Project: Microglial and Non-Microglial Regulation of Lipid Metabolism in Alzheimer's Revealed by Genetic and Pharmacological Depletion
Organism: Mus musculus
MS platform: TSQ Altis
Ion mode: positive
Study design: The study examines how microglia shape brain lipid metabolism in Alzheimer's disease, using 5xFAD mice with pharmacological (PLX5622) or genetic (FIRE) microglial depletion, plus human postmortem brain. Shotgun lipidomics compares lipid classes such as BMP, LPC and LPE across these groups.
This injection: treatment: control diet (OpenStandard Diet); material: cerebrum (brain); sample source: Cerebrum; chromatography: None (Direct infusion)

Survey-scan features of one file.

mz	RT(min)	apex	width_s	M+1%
711.8	5.49	2.5e5	20	-
722.4	5.50	1.5e6	5	-
882.3	5.50	2.4e5	6	-
961.0	5.50	2.4e5	22	-
878.6	5.52	5.1e5	4	62
657.6	5.52	4.0e5	16	-
746.1	5.52	4.0e5	5	-
897.9	5.52	3.6e5	7	-
995.5	5.52	2.7e5	6	-
941.2	5.52	2.6e5	10	-
991.5	5.52	2.5e5	292	-
958.6	5.52	2.3e5	35	-
700.3	5.53	3.5e5	7	-
923.4	5.53	3.4e5	10	-
922.5	5.53	3.4e5	6	-
945.9	5.53	3.0e5	22	-
657.1	5.53	2.7e5	7	-
983.7	5.53	2.6e5	6	-
988.9	5.53	2.4e5	7	-
874.7	5.53	2.4e5	11	-
667.4	5.54	3.6e5	18	-
929.4	5.54	2.9e5	26	-
936.9	5.54	2.3e5	25	-
611.4	5.56	5.4e5	8	-
909.6	5.56	4.5e5	6	66
920.8	5.56	2.9e5	29	-
908.5	5.56	2.7e5	26	-
866.7	5.57	2.6e5	31	-
637.9	5.57	2.3e5	6	-
911.3	5.58	2.8e5	8	-
858.0	5.58	2.7e5	9	-
949.1	5.58	2.6e5	16	-
964.0	5.58	2.3e5	41	-
845.5	5.60	7.7e5	5	-
730.6	5.60	4.7e5	51	-
673.5	5.60	3.7e5	5	-
947.7	5.60	3.4e5	6	-
903.4	5.60	3.2e5	26	-
733.3	5.60	3.0e5	14	-
674.8	5.60	2.7e5	5	-
949.8	5.60	2.6e5	50	-
687.0	5.60	2.5e5	8	-
965.2	5.60	2.5e5	17	-
972.4	5.60	2.4e5	12	-
892.0	5.60	2.3e5	3	-
686.5	5.61	4.4e5	11	-
825.3	5.61	3.7e5	18	-
970.3	5.61	3.1e5	5	-
977.7	5.61	2.9e5	12	87
895.4	5.61	2.8e5	50	-
864.2	5.61	2.5e5	10	-
878.9	5.61	2.5e5	14	-
981.3	5.61	2.4e5	6	-
945.3	5.61	2.2e5	17	-
845.9	5.62	3.7e5	8	-
870.7	5.62	3.3e5	44	-
862.3	5.62	3.0e5	10	-
875.8	5.62	2.9e5	8	-
675.9	5.62	2.9e5	11	-
955.7	5.62	2.7e5	20	-
951.8	5.62	2.6e5	24	-
930.8	5.62	2.6e5	54	-
938.4	5.62	2.5e5	23	-
976.8	5.62	2.4e5	30	-
959.9	5.62	2.4e5	10	-
647.7	5.62	2.2e5	5	-
660.5	5.64	8.2e5	4	-
810.1	5.64	3.8e5	6	-
904.1	5.64	3.2e5	5	-
869.9	5.64	3.1e5	12	-
940.0	5.64	2.9e5	20	-
926.6	5.64	2.9e5	40	-
893.9	5.64	2.8e5	14	-
690.8	5.64	2.7e5	10	-
637.3	5.64	2.5e5	12	-
928.3	5.64	2.5e5	8	-
635.4	5.64	2.4e5	34	-
676.7	5.64	2.3e5	4	-
979.6	5.64	2.3e5	34	-
728.3	5.64	2.3e5	18	-
919.3	5.65	4.3e5	4	-
905.0	5.65	3.4e5	7	-
918.6	5.65	3.3e5	17	-
874.5	5.65	2.9e5	19	-
935.5	5.65	2.8e5	7	91
731.8	5.65	2.7e5	6	-
956.8	5.65	2.7e5	46	-
873.5	5.65	2.4e5	17	-
718.0	5.65	2.2e5	6	-
716.0	5.65	2.2e5	9	-
974.7	5.66	3.0e5	20	-
974.2	5.66	2.9e5	10	-
957.5	5.66	2.9e5	18	-
881.7	5.66	2.7e5	24	-
890.8	5.66	2.6e5	42	-
902.9	5.66	2.4e5	8	-
997.9	5.68	5.3e5	3	-
980.5	5.68	2.7e5	24	-
954.6	5.68	2.7e5	7	-
824.2	5.69	5.9e5	9	-
968.6	5.69	3.0e5	29	-
983.5	5.69	2.6e5	12	-
992.9	5.69	2.4e5	28	-
651.7	5.69	2.4e5	44	-
663.8	5.69	2.3e5	7	-
924.7	5.70	3.1e5	25	-
952.5	5.70	2.6e5	18	-
963.5	5.70	2.5e5	65	-
877.0	5.70	2.5e5	11	-
600.4	5.72	9.2e5	3	-
888.7	5.72	5.5e5	4	68
902.6	5.72	2.7e5	44	-
923.0	5.72	2.5e5	13	-
912.4	5.72	2.3e5	18	-
988.3	5.72	2.3e5	24	-
886.8	5.73	8.2e5	3	-
606.8	5.73	3.6e5	4	56
912.9	5.73	2.8e5	31	-
899.9	5.74	4.1e5	4	-
602.5	5.76	7.9e5	3	-
865.5	5.77	5.6e5	5	-
991.6	5.77	4.2e5	10	-
625.5	5.77	3.6e5	32	-
624.5	5.77	3.6e5	18	-
687.1	5.77	3.0e5	6	-
866.1	5.77	2.2e5	11	-
854.1	5.78	3.9e5	6	-
857.9	5.78	3.5e5	6	-
940.9	5.78	3.2e5	5	-
984.1	5.78	2.8e5	7	-
996.7	5.78	2.5e5	6	-
902.3	5.78	2.5e5	21	-
993.5	5.78	2.4e5	12	-
934.7	5.78	2.4e5	6	-
890.2	5.80	2.5e5	4	-
671.2	5.80	2.3e5	10	-
884.1	5.81	3.3e5	33	-
870.2	5.81	2.6e5	9	-
925.7	5.82	6.0e5	5	-
655.5	5.82	4.3e5	5	-
927.8	5.82	3.4e5	34	-
975.5	5.82	2.7e5	18	-
945.7	5.84	3.6e5	22	-
989.5	5.84	3.3e5	27	-
896.3	5.84	2.8e5	10	-
719.8	5.84	2.8e5	8	-
957.3	5.84	2.7e5	12	-
982.5	5.84	2.7e5	40	-
939.1	5.84	2.6e5	10	-
965.6	5.84	2.5e5	12	-
900.7	5.85	7.1e5	7	46
662.6	5.85	3.7e5	35	-
824.9	5.85	3.3e5	7	-
871.1	5.85	2.9e5	14	-
699.5	5.85	2.9e5	21	-
749.9	5.85	2.7e5	8	-
927.1	5.85	2.5e5	29	86
954.4	5.85	2.3e5	10	-
877.3	5.85	2.2e5	14	-
697.5	5.86	7.0e5	3	-
837.6	5.86	6.5e5	3	-
972.8	5.86	4.6e5	9	-
996.0	5.86	2.8e5	34	-
950.5	5.86	2.4e5	47	-
825.6	5.88	5.9e5	12	-
704.6	5.88	4.9e5	15	-
778.2	5.88	4.6e5	8	-
995.5	5.88	3.6e5	5	93
847.1	5.88	2.7e5	7	-
992.6	5.88	2.7e5	24	-
857.8	5.89	1.0e6	6	-
913.5	5.89	5.1e5	3	-
898.0	5.89	3.4e5	10	-
970.9	5.89	2.8e5	8	-
904.7	5.89	2.7e5	338	-
994.6	5.89	2.6e5	10	-
711.5	5.91	3.9e5	307	-
940.2	5.91	3.0e5	13	-
658.5	5.91	2.7e5	79	-
924.4	5.91	2.7e5	10	-
974.8	5.91	2.6e5	27	-
890.3	5.91	2.5e5	9	-
959.1	5.91	2.5e5	10	-
611.5	5.92	6.9e5	3	-
855.1	5.92	3.4e5	6	-
868.2	5.92	3.4e5	10	-
610.9	5.92	2.9e5	8	-
928.8	5.92	2.5e5	22	-
989.7	5.92	2.4e5	44	-
714.4	5.92	2.3e5	5	-
977.2	5.92	2.3e5	11	-
728.3	5.92	2.3e5	5	-
880.7	5.93	3.9e5	14	-
992.0	5.93	3.8e5	5	-
663.4	5.93	3.2e5	32	-
994.9	5.93	2.9e5	18	-
889.2	5.93	2.3e5	10	-
748.6	5.95	1.0e6	6	-
867.7	5.95	4.2e5	14	80
974.0	5.95	3.0e5	6	-
